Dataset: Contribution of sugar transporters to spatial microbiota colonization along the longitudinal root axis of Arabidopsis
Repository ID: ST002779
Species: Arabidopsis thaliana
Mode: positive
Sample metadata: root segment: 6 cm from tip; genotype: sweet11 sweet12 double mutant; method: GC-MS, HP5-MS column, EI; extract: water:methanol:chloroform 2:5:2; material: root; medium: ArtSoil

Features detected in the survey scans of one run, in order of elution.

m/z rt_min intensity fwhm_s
191.1 5.12 1.1e4 2
89.0 5.12 6.2e3 2
119.0 5.12 4.9e3 2
160.0 5.12 2.3e3 1
129.0 5.13 1.8e3 6
161.0 5.13 1.4e3 2
102.0 5.13 3.9e3 2
208.0 5.14 1.0e4 1
88.0 5.14 9.6e3 2
157.0 5.14 7.7e3 1
141.0 5.14 7.1e3 1
81.0 5.14 7.0e3 2
71.0 5.14 6.9e3 2
99.0 5.14 6.8e3 1
115.0 5.14 6.3e3 1
117.0 5.14 5.7e3 3
120.9 5.14 4.7e3 1
139.0 5.14 4.0e3 1
96.9 5.14 3.7e3 2
113.0 5.14 2.4e3 2
114.0 5.14 2.1e3 2
159.0 5.14 1.9e3 2
120.0 5.14 1.9e3 3
158.0 5.14 1.8e3 2
83.0 5.14 1.6e3 3
175.0 5.14 1.5e3 1
122.9 5.14 2.6e3 1
124.9 5.14 1.3e3 2
237.0 5.14 1.5e3 1
89.0 5.17 8.6e3 1
159.0 5.17 5.9e3 1
160.0 5.17 1.4e3 2
84.0 5.19 3.5e3 2
142.0 5.19 1.8e3 1
221.1 5.20 2.8e3 1
145.0 5.20 1.5e3 2
235.0 5.20 1.3e3 1
173.1 5.24 2.8e3 1
178.0 5.26 1.6e3 1
204.1 5.31 6.1e3 1
189.0 5.31 2.9e3 1
145.0 5.31 2.4e3 2
129.0 5.31 2.0e3 3
91.0 5.32 9.8e3 2
90.0 5.32 8.1e3 1
100.0 5.32 6.8e3 2
112.0 5.32 3.5e3 1
92.0 5.32 2.4e3 2
62.0 5.32 2.1e3 2
116.0 5.32 3.7e3 2
97.0 5.32 3.6e3 2
198.0 5.32 2.6e3 1
220.0 5.32 2.4e3 1
228.1 5.32 1.7e3 1
157.0 5.36 1.0e4 1
119.1 5.36 9.1e3 2
125.0 5.36 6.4e3 2
96.0 5.36 4.9e3 2
137.0 5.36 4.7e3 1
87.0 5.36 4.0e3 4
231.0 5.36 2.9e3 1
124.0 5.36 2.8e3 1
181.0 5.36 2.4e3 1
83.0 5.36 1.3e3 2
104.0 5.36 8.2e3 2
177.1 5.36 8.1e3 1
123.0 5.36 7.0e3 2
216.0 5.36 5.9e3 1
156.0 5.36 5.8e3 1
105.0 5.36 5.4e3 3
61.0 5.36 4.8e3 5
102.0 5.36 2.4e3 6
111.0 5.36 1.7e3 2
121.0 5.36 1.7e3 1
146.1 5.37 6.0e3 6
228.0 5.37 2.1e3 1
183.0 5.37 1.5e3 2
150.0 5.37 2.7e3 4
129.0 5.38 1.5e3 2
115.0 5.38 3.3e3 4
251.0 5.39 2.4e3 2
125.0 5.39 1.7e3 2
209.0 5.40 2.0e3 2
224.9 5.40 1.4e3 1
175.0 5.40 1.0e4 1
159.1 5.40 7.0e3 2
189.0 5.40 6.2e3 1
249.0 5.40 6.0e3 1
176.9 5.40 3.2e3 1
95.0 5.40 1.5e3 2
247.0 5.40 1.4e3 1
262.1 5.40 8.6e3 1
174.0 5.40 2.4e3 2
161.0 5.40 1.9e3 2
85.0 5.40 1.9e3 2
190.0 5.40 1.7e3 1
160.0 5.41 8.9e3 1
140.0 5.41 2.3e3 1
146.1 5.41 4.7e3 11
129.0 5.42 1.4e3 5
